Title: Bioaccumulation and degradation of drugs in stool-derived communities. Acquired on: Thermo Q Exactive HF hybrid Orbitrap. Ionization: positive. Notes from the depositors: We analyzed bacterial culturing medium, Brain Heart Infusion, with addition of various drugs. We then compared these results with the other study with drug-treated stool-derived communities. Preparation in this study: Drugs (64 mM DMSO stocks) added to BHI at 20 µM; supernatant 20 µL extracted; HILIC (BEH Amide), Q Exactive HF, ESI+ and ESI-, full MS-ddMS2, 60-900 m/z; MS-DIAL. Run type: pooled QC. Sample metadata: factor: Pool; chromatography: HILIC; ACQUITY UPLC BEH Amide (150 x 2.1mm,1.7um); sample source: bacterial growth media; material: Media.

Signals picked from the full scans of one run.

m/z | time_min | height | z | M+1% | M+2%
260.1857 | 1.69 | 4.1e5 | - | - | -
376.0452 | 1.69 | 3.9e5 | - | - | -
322.1258 | 1.69 | 3.8e5 | - | - | -
100.1124 | 1.69 | 3.4e6 | - | - | -
102.1029 | 1.69 | 2.9e6 | - | - | -
138.0429 | 1.69 | 2.7e6 | - | - | -
236.9706 | 1.69 | 1.3e6 | - | - | -
170.0925 | 1.69 | 8.7e5 | - | - | -
215.1023 | 1.69 | 8.5e5 | - | - | -
277.9971 | 1.69 | 8.0e5 | - | - | -
446.1703 | 1.69 | 5.1e5 | - | - | -
188.1646 | 1.69 | 5.0e5 | - | - | -
96.0447 | 1.69 | 4.4e5 | - | - | -
152.0706 | 1.69 | 4.1e5 | - | - | -
168.0656 | 1.69 | 3.9e5 | - | - | -
278.1136 | 1.70 | 3.2e6 | 1 | 14 | -
146.0713 | 1.70 | 3.1e6 | - | - | -
120.0558 | 1.70 | 3.0e6 | 1 | 9 | -
113.0348 | 1.70 | 2.1e6 | - | - | -
213.1234 | 1.70 | 1.5e6 | - | - | -
225.1598 | 1.70 | 1.1e6 | - | - | -
302.1137 | 1.70 | 9.6e5 | - | - | -
486.1765 | 1.70 | 9.2e5 | - | - | -
136.0755 | 1.70 | 7.5e5 | - | - | -
210.1350 | 1.70 | 7.1e5 | - | - | -
451.1608 | 1.70 | 5.5e5 | - | - | -
87.0921 | 1.70 | 5.3e5 | - | - | -
185.1285 | 1.70 | 4.9e5 | - | - | -
95.0495 | 1.70 | 4.3e5 | - | - | -
302.1712 | 1.70 | 4.0e5 | - | - | -
133.0610 | 1.70 | 3.7e5 | - | - | -
74.0969 | 1.71 | 4.5e6 | 1 | 6 | -
254.1234 | 1.71 | 2.5e6 | 1 | 11 | -
144.0808 | 1.71 | 1.9e6 | - | - | -
118.1229 | 1.71 | 1.8e6 | - | - | -
458.0619 | 1.71 | 1.2e6 | - | - | -
161.1074 | 1.71 | 6.3e5 | - | - | -
346.1874 | 1.71 | 6.2e5 | - | - | -
259.0791 | 1.71 | 5.9e5 | - | - | -
297.1456 | 1.71 | 5.7e5 | - | - | -
182.1038 | 1.71 | 5.5e5 | - | - | -
566.0929 | 1.71 | 5.4e5 | - | - | -
145.0607 | 1.71 | 4.1e5 | - | - | -
284.1394 | 1.71 | 2.0e6 | - | - | -
60.0813 | 1.71 | 1.1e6 | - | - | -
163.0601 | 1.71 | 6.3e5 | - | - | -
156.1383 | 1.71 | 5.4e5 | - | - | -
266.8780 | 1.71 | 4.6e5 | - | - | -
237.0966 | 1.72 | 8.1e5 | - | - | -
157.0778 | 1.72 | 7.8e5 | - | - | -
350.1559 | 1.72 | 7.6e5 | - | - | -
274.2742 | 1.72 | 6.0e5 | - | - | -
89.5072 | 1.72 | 4.9e5 | - | - | -
134.0714 | 1.72 | 4.9e5 | - | - | -
67.2772 | 1.72 | 4.9e5 | - | - | -
230.1289 | 1.72 | 4.6e5 | - | - | -
301.1547 | 1.72 | 3.9e5 | - | - | -
269.1014 | 1.73 | 5.3e6 | - | - | -
84.0812 | 1.73 | 4.5e6 | - | - | -
67.0264 | 1.73 | 4.1e6 | - | - | -
128.1071 | 1.73 | 3.2e6 | - | - | -
216.0856 | 1.73 | 1.9e6 | - | - | -
160.1081 | 1.73 | 1.8e6 | - | - | -
136.0757 | 1.73 | 1.5e6 | - | - | -
229.0973 | 1.73 | 1.3e6 | - | - | -
296.0327 | 1.73 | 8.1e5 | - | - | -
423.1905 | 1.73 | 7.1e5 | - | - | -
163.0866 | 1.73 | 7.0e5 | - | - | -
67.2761 | 1.73 | 5.8e5 | - | - | -
193.0642 | 1.73 | 5.8e5 | - | - | -
144.1132 | 1.73 | 5.6e5 | - | - | -
324.2282 | 1.73 | 4.1e5 | - | - | -
381.1630 | 1.73 | 5.4e6 | 1 | 22 | -
223.1440 | 1.73 | 5.3e6 | 1 | 16 | -
114.0874 | 1.73 | 3.8e6 | - | - | -
368.0287 | 1.73 | 2.7e6 | 1 | 22 | -
363.0499 | 1.73 | 2.0e6 | - | - | -
114.0571 | 1.73 | 1.5e6 | - | - | -
141.0005 | 1.73 | 1.0e6 | - | - | -
467.1999 | 1.73 | 9.5e5 | - | - | -
213.0869 | 1.73 | 9.1e5 | - | - | -
171.1492 | 1.73 | 8.8e5 | - | - | -
72.0418 | 1.73 | 6.2e5 | - | - | -
319.1615 | 1.73 | 6.1e5 | - | - | -
72.0430 | 1.73 | 4.7e5 | - | - | -
78.2861 | 1.73 | 4.1e5 | - | - | -
83.0608 | 1.74 | 4.4e6 | - | - | -
522.1030 | 1.74 | 2.1e6 | 1 | 30 | -
589.1201 | 1.74 | 1.3e6 | - | - | -
113.7247 | 1.74 | 1.1e6 | - | - | -
313.1630 | 1.74 | 5.7e5 | - | - | -
269.3383 | 1.74 | 5.7e5 | - | - | -
184.0799 | 1.74 | 5.7e5 | - | - | -
201.0871 | 1.74 | 1.2e6 | - | - | -
245.1284 | 1.74 | 7.9e5 | - | - | -
130.1592 | 1.74 | 6.1e5 | - | - | -
435.0820 | 1.75 | 2.4e6 | - | - | -
104.0697 | 1.75 | 1.2e6 | - | - | -
195.1605 | 1.75 | 1.0e6 | - | - | -
186.1237 | 1.75 | 9.6e5 | - | - | -
110.5219 | 1.75 | 7.1e5 | - | - | -
202.1227 | 1.75 | 6.1e5 | - | - | -
230.1441 | 1.76 | 3.0e6 | - | - | -
113.7258 | 1.76 | 1.7e6 | - | - | -
268.0271 | 1.76 | 1.0e6 | - | - | -
635.1618 | 1.76 | 7.1e5 | - | - | -
61.0112 | 1.76 | 3.7e5 | - | - | -
98.5124 | 1.77 | 2.5e6 | - | - | -
116.1435 | 1.77 | 2.4e6 | - | - | -
440.1086 | 1.77 | 1.4e6 | - | - | -
255.0175 | 1.77 | 1.4e6 | - | - | -
125.0905 | 1.77 | 7.6e5 | - | - | -
139.1231 | 1.77 | 7.5e5 | - | - | -
124.0758 | 1.77 | 6.4e5 | - | - | -
136.0482 | 1.77 | 9.8e5 | - | - | -
261.1446 | 1.77 | 8.4e5 | - | - | -
100.0873 | 1.77 | 8.2e5 | - | - | -
197.1395 | 1.77 | 5.8e5 | - | - | -
127.0868 | 1.78 | 1.1e6 | - | - | -
327.0501 | 1.78 | 1.1e6 | - | - | -
180.1019 | 1.78 | 5.2e5 | - | - | -
292.1292 | 1.78 | 8.4e5 | - | - | -
89.0424 | 1.79 | 3.7e6 | - | - | -
106.0688 | 1.79 | 2.9e6 | - | - | -
89.5073 | 1.79 | 5.5e5 | - | - | -
102.0916 | 1.80 | 2.7e6 | - | - | -
312.1917 | 1.80 | 2.1e6 | - | - | -
304.1657 | 1.80 | 7.8e5 | - | - | -
200.9958 | 1.80 | 5.5e5 | - | - | -
207.2068 | 1.81 | 3.9e6 | - | - | -
104.4055 | 1.81 | 3.6e6 | - | - | -
103.8102 | 1.81 | 3.3e6 | 3 | 27 | -
81.0339 | 1.81 | 2.9e6 | - | - | -
418.2474 | 1.81 | 9.8e5 | - | - | -
104.4075 | 1.81 | 8.4e5 | - | - | -
148.1140 | 1.81 | 6.1e5 | - | - | -
160.0539 | 1.81 | 6.0e5 | - | - | -
188.1282 | 1.82 | 4.6e6 | - | - | -
60.0814 | 1.82 | 2.0e6 | - | - | -
435.2208 | 1.82 | 1.1e6 | - | - | -
112.0871 | 1.82 | 9.2e5 | - | - | -
328.9155 | 1.82 | 7.5e5 | - | - | -
247.1190 | 1.82 | 7.2e5 | - | - | -
287.8885 | 1.82 | 5.5e5 | - | - | -
370.1969 | 1.82 | 3.8e5 | - | - | -
72.0813 | 1.84 | 4.2e6 | - | - | -
215.0931 | 1.84 | 4.1e6 | - | - | -
158.0271 | 1.84 | 1.3e6 | - | - | -
103.8087 | 1.84 | 8.3e5 | - | - | -
89.1158 | 1.84 | 5.9e5 | - | - | -
139.0867 | 1.84 | 4.4e6 | - | - | -
251.1755 | 1.84 | 2.1e6 | - | - | -
156.1020 | 1.84 | 1.3e6 | - | - | -
187.0865 | 1.84 | 7.5e5 | - | - | -
186.9810 | 1.84 | 5.3e5 | - | - | -
85.0764 | 1.85 | 4.3e6 | - | - | -
201.1387 | 1.85 | 1.7e6 | - | - | -
103.1315 | 1.85 | 9.7e5 | - | - | -
311.1503 | 1.85 | 8.4e5 | - | - | -
181.9883 | 1.85 | 6.0e5 | - | - | -
158.0965 | 1.85 | 5.9e5 | - | - | -
202.1227 | 1.85 | 4.5e5 | - | - | -
189.0870 | 1.85 | 3.7e5 | - | - | -
383.2296 | 1.85 | 3.7e5 | - | - | -
186.0761 | 1.86 | 2.6e6 | - | - | -
214.1187 | 1.86 | 2.5e6 | - | - | -
180.1019 | 1.86 | 1.8e6 | - | - | -
285.1598 | 1.86 | 1.6e6 | - | - | -
208.1809 | 1.86 | 1.4e6 | - | - | -
487.2765 | 1.86 | 7.7e5 | - | - | -
485.3087 | 1.86 | 6.9e5 | - | - | -
311.1059 | 1.86 | 6.4e5 | - | - | -
413.2396 | 1.86 | 5.2e5 | - | - | -
213.1598 | 1.86 | 5.2e5 | - | - | -
469.2660 | 1.86 | 5.1e5 | - | - | -
212.0919 | 1.86 | 5.1e5 | - | - | -
98.0715 | 1.86 | 3.9e5 | - | - | -
171.1128 | 1.86 | 3.7e5 | - | - | -
156.0769 | 1.86 | 4.8e6 | 1 | 8 | -
230.1024 | 1.86 | 4.7e6 | 1 | 13 | -
747.3714 | 1.86 | 2.8e6 | 1 | 52 | 17
390.1759 | 1.86 | 8.5e5 | - | - | -
272.1284 | 1.86 | 8.1e5 | - | - | -
212.1030 | 1.86 | 6.1e5 | - | - | -
609.3609 | 1.86 | 5.7e5 | - | - | -
313.2121 | 1.86 | 5.3e5 | - | - | -
128.0820 | 1.86 | 4.8e5 | - | - | -
510.2927 | 1.86 | 4.7e5 | - | - | -
243.1451 | 1.86 | 4.2e5 | - | - | -
384.3473 | 1.86 | 4.0e5 | - | - | -
197.1286 | 1.87 | 3.6e6 | - | - | -
158.0925 | 1.87 | 1.8e6 | - | - | -
195.1129 | 1.87 | 6.2e5 | - | - | -
198.1125 | 1.87 | 5.0e5 | - | - | -
170.0924 | 1.87 | 5.0e5 | - | - | -
267.1707 | 1.87 | 4.8e5 | - | - | -
181.0972 | 1.87 | 4.1e5 | - | - | -
624.2464 | 1.87 | 3.8e5 | - | - | -
158.1540 | 1.87 | 3.7e5 | - | - | -
151.0754 | 1.88 | 2.2e6 | 1 | 11 | -
168.1019 | 1.88 | 1.9e6 | - | - | -
274.1551 | 1.88 | 5.2e5 | - | - | -
154.1056 | 1.88 | 4.1e5 | - | - | -
60.0643 | 1.88 | 1.3e6 | - | - | -
182.0812 | 1.88 | 9.8e5 | - | - | -
307.1441 | 1.88 | 5.3e5 | - | - | -
90.0554 | 1.89 | 3.3e6 | - | - | -
293.1132 | 1.89 | 7.5e5 | - | - | -
220.1081 | 1.89 | 5.7e5 | - | - | -
126.0551 | 1.89 | 5.6e5 | - | - | -
88.0761 | 1.90 | 5.2e6 | 1 | 4 | -
505.2297 | 1.90 | 2.9e6 | 1 | 23 | -
542.2824 | 1.90 | 1.0e6 | 1 | 30 | -
378.2392 | 1.90 | 1.0e6 | 1 | 22 | -
261.1235 | 1.90 | 9.4e5 | - | - | -
310.2124 | 1.90 | 9.3e5 | - | - | -
568.2977 | 1.90 | 8.6e5 | 1 | 42 | -
264.1133 | 1.90 | 8.5e5 | - | - | -
489.3077 | 1.90 | 8.1e5 | - | - | -
86.0605 | 1.90 | 7.7e5 | - | - | -
127.0868 | 1.90 | 7.1e5 | - | - | -
398.2399 | 1.90 | 6.4e5 | - | - | -
219.1128 | 1.90 | 5.5e5 | - | - | -
328.1868 | 1.90 | 5.2e5 | - | - | -
521.2243 | 1.90 | 4.5e5 | - | - | -
118.1228 | 1.90 | 4.1e5 | - | - | -
651.3714 | 1.90 | 4.0e5 | - | - | -
331.1977 | 1.90 | 3.7e5 | - | - | -
269.1861 | 1.91 | 3.4e6 | - | - | -
324.0642 | 1.91 | 1.3e6 | - | - | -
275.1027 | 1.91 | 1.2e6 | 1 | 18 | -
155.0815 | 1.91 | 9.7e5 | - | - | -
329.0432 | 1.91 | 9.3e5 | - | - | -
586.3817 | 1.91 | 8.6e5 | 1 | 27 | -
271.1438 | 1.91 | 8.6e5 | - | - | -
305.1497 | 1.91 | 7.7e5 | - | - | -
347.1966 | 1.91 | 6.9e5 | - | - | -
416.3233 | 1.91 | 6.4e5 | - | - | -
382.1838 | 1.91 | 5.9e5 | - | - | -
399.2240 | 1.91 | 5.4e5 | - | - | -
324.1291 | 1.91 | 5.2e5 | - | - | -
590.2840 | 1.91 | 5.2e5 | - | - | -
503.2531 | 1.91 | 4.5e5 | - | - | -
224.1283 | 1.91 | 4.2e5 | - | - | -
120.0810 | 1.91 | 1.9e6 | - | - | -
324.2031 | 1.91 | 1.8e6 | 1 | 15 | -
237.1599 | 1.91 | 1.4e6 | 1 | 17 | -
455.3231 | 1.91 | 8.3e5 | 1 | 33 | -
520.2403 | 1.91 | 6.9e5 | - | - | -
370.0697 | 1.91 | 5.7e5 | - | - | -
196.1446 | 1.91 | 5.4e5 | - | - | -
372.2128 | 1.91 | 4.6e5 | - | - | -
256.1332 | 1.91 | 3.9e5 | - | - | -
273.1599 | 1.92 | 4.7e6 | 1 | 15 | -
232.1544 | 1.92 | 2.2e6 | 1 | 14 | -
501.2715 | 1.92 | 9.3e5 | 1 | 34 | -
479.2117 | 1.92 | 7.9e5 | - | - | -
66.1159 | 1.92 | 7.3e5 | - | - | -
110.0604 | 1.92 | 6.3e5 | - | - | -
113.0712 | 1.92 | 6.0e5 | - | - | -
140.1071 | 1.92 | 5.5e5 | - | - | -
581.3660 | 1.92 | 3.8e5 | - | - | -
84.0452 | 1.92 | 3.7e5 | - | - | -
153.0408 | 1.93 | 2.3e6 | - | - | -
507.2818 | 1.93 | 1.9e6 | 1 | 28 | -
169.2571 | 1.93 | 1.0e6 | - | - | -
203.0485 | 1.93 | 9.0e5 | - | - | -
287.1714 | 1.93 | 8.4e5 | - | - | -
211.1078 | 1.93 | 7.6e5 | - | - | -
68.1300 | 1.93 | 7.4e5 | - | - | -
266.1865 | 1.93 | 7.1e5 | - | - | -
230.1156 | 1.93 | 6.4e5 | - | - | -
312.1302 | 1.93 | 5.8e5 | - | - | -
261.1446 | 1.93 | 5.6e5 | - | - | -
275.1391 | 1.93 | 5.6e5 | - | - | -
511.1489 | 1.93 | 5.5e5 | - | - | -
269.1320 | 1.93 | 5.0e5 | - | - | -
354.1661 | 1.93 | 3.9e5 | - | - | -
84.1263 | 1.93 | 3.7e5 | - | - | -
365.1822 | 1.93 | 4.3e6 | 1 | 16 | -
190.1074 | 1.93 | 2.1e6 | - | - | -
128.1072 | 1.93 | 2.1e6 | - | - | -
134.0714 | 1.93 | 2.1e6 | - | - | -
427.2189 | 1.93 | 2.0e6 | 1 | 21 | -
264.1344 | 1.93 | 1.9e6 | 1 | 14 | -
206.0847 | 1.93 | 1.8e6 | - | - | -
479.2615 | 1.93 | 1.2e6 | - | - | -
231.1339 | 1.93 | 1.1e6 | - | - | -
270.1449 | 1.93 | 1.1e6 | - | - | -
165.1023 | 1.93 | 1.0e6 | - | - | -
366.2024 | 1.93 | 8.6e5 | - | - | -
62.7869 | 1.93 | 7.8e5 | - | - | -
141.0659 | 1.93 | 5.6e5 | - | - | -
225.1598 | 1.93 | 5.6e5 | - | - | -
188.1394 | 1.93 | 5.4e5 | - | - | -
202.1802 | 1.93 | 5.1e5 | - | - | -
337.2236 | 1.93 | 4.8e5 | - | - | -
406.1974 | 1.93 | 4.6e5 | - | - | -
339.1663 | 1.93 | 4.5e5 | - | - | -
103.0545 | 1.93 | 4.2e5 | - | - | -
554.2133 | 1.93 | 4.1e5 | - | - | -
216.1231 | 1.93 | 4.0e5 | - | - | -
206.1025 | 1.93 | 3.9e5 | - | - | -
265.1182 | 1.93 | 3.9e5 | - | - | -
222.1714 | 1.94 | 4.5e6 | 1 | 11 | -
138.0914 | 1.94 | 4.4e6 | 1 | 9 | -
473.2764 | 1.94 | 3.5e6 | 1 | 25 | -
203.1027 | 1.94 | 2.7e6 | 1 | 10 | -
205.0642 | 1.94 | 1.8e6 | 1 | 10 | -
544.2407 | 1.94 | 1.8e6 | 1 | 36 | -
295.1290 | 1.94 | 9.2e5 | - | - | -
114.0552 | 1.94 | 6.4e5 | - | - | -
604.3348 | 1.94 | 6.2e5 | 1 | 52 | -
146.1288 | 1.94 | 4.9e5 | - | - | -
573.3035 | 1.94 | 4.5e5 | - | - | -
701.3868 | 1.94 | 4.5e5 | - | - | -
100.1124 | 1.94 | 4.3e5 | - | - | -
322.1874 | 1.94 | 3.9e5 | - | - | -
631.2513 | 1.94 | 3.8e5 | - | - | -
192.1132 | 1.94 | 3.7e5 | - | - | -
221.1034 | 1.95 | 1.6e6 | - | - | -
223.1442 | 1.95 | 7.9e5 | - | - | -
115.0868 | 1.95 | 5.5e5 | - | - | -
443.3233 | 1.95 | 4.3e5 | - | - | -
259.1443 | 1.95 | 4.1e5 | - | - | -
125.0711 | 1.95 | 4.1e6 | - | - | -
303.1704 | 1.95 | 2.0e6 | 1 | 22 | -
262.0976 | 1.95 | 1.7e6 | 1 | 21 | -
392.2548 | 1.95 | 1.4e6 | 1 | 22 | -
242.1864 | 1.95 | 1.1e6 | - | - | -
151.0867 | 1.95 | 1.0e6 | - | - | -
475.2928 | 1.95 | 9.7e5 | 1 | 29 | -
194.1289 | 1.95 | 8.2e5 | - | - | -
245.1285 | 1.95 | 5.8e5 | - | - | -
193.0973 | 1.95 | 5.7e5 | - | - | -
248.1395 | 1.95 | 5.4e5 | - | - | -
574.2870 | 1.95 | 5.1e5 | - | - | -
275.1601 | 1.95 | 4.2e5 | - | - | -
428.2506 | 1.95 | 4.0e5 | - | - | -
416.0539 | 1.95 | 3.8e5 | - | - | -
70.0656 | 1.96 | 2.1e6 | - | - | -
172.1081 | 1.96 | 1.9e6 | - | - | -
239.1754 | 1.96 | 1.6e6 | 1 | 13 | -
318.2176 | 1.96 | 5.2e5 | - | - | -
230.1864 | 1.96 | 4.9e5 | - | - | -
175.0866 | 1.97 | 2.0e6 | - | - | -
117.1025 | 1.97 | 7.4e5 | - | - | -
60.0580 | 1.97 | 6.1e5 | - | - | -
283.1288 | 1.97 | 5.7e5 | - | - | -
184.0968 | 1.97 | 5.5e5 | - | - | -
259.1036 | 1.97 | 5.3e5 | - | - | -
84.0561 | 1.97 | 4.5e5 | - | - | -
60.0643 | 1.97 | 2.0e6 | - | - | -
211.1191 | 1.97 | 1.4e6 | - | - | -
313.1546 | 1.97 | 1.1e6 | - | - | -
221.0921 | 1.97 | 9.1e5 | - | - | -
215.0485 | 1.97 | 7.9e5 | - | - | -
246.1336 | 1.97 | 6.9e5 | - | - | -
177.1387 | 1.97 | 5.5e5 | - | - | -
208.1557 | 1.97 | 5.4e5 | - | - | -
390.1761 | 1.97 | 4.9e5 | - | - | -
213.1598 | 1.97 | 4.4e5 | - | - | -
75.0688 | 1.97 | 4.4e5 | - | - | -
512.2873 | 1.97 | 4.1e5 | - | - | -
90.0917 | 1.98 | 5.2e6 | 1 | 3 | -
169.0972 | 1.98 | 3.6e6 | - | - | -
402.3076 | 1.98 | 2.0e6 | 1 | 17 | -
200.0918 | 1.98 | 2.0e6 | 1 | 10 | -
109.0763 | 1.98 | 1.7e6 | - | - | -
298.1147 | 1.98 | 9.9e5 | - | - | -
138.1027 | 1.98 | 7.7e5 | - | - | -
280.9956 | 1.98 | 4.6e5 | - | - | -
285.1346 | 1.99 | 4.5e6 | 1 | 14 | -
554.3298 | 1.99 | 9.7e5 | 1 | 31 | -
147.0552 | 1.99 | 7.7e5 | - | - | -
839.5229 | 1.99 | 4.9e5 | - | - | -
131.0947 | 1.99 | 3.4e6 | - | - | -
264.1706 | 1.99 | 2.6e6 | 1 | 16 | -
441.3072 | 1.99 | 1.9e6 | 1 | 26 | -
594.3976 | 1.99 | 1.6e6 | 1 | 31 | -
299.1965 | 1.99 | 1.5e6 | 1 | 21 | -
625.3672 | 1.99 | 1.2e6 | 1 | 60 | -
165.1023 | 1.99 | 1.2e6 | - | - | -
303.1340 | 1.99 | 1.2e6 | 1 | 16 | -
473.3448 | 1.99 | 1.0e6 | - | - | -
351.0750 | 1.99 | 8.2e5 | - | - | -
148.1080 | 1.99 | 5.0e5 | - | - | -
160.1333 | 1.99 | 4.9e5 | - | - | -
215.1025 | 1.99 | 4.5e5 | - | - | -
273.1323 | 1.99 | 4.0e5 | - | - | -
550.1959 | 1.99 | 3.9e5 | - | - | -
223.1554 | 1.99 | 3.8e5 | - | - | -
746.4196 | 2.00 | 3.8e6 | 1 | 45 | 13
62.7869 | 2.00 | 2.9e6 | - | - | -
252.1473 | 2.00 | 2.7e6 | - | - | -
62.7879 | 2.00 | 1.9e6 | - | - | -
169.0608 | 2.00 | 1.5e6 | 1 | 11 | -
186.0872 | 2.00 | 1.5e6 | - | - | -
100.0508 | 2.00 | 1.3e6 | - | - | -
99.0556 | 2.00 | 9.1e5 | - | - | -
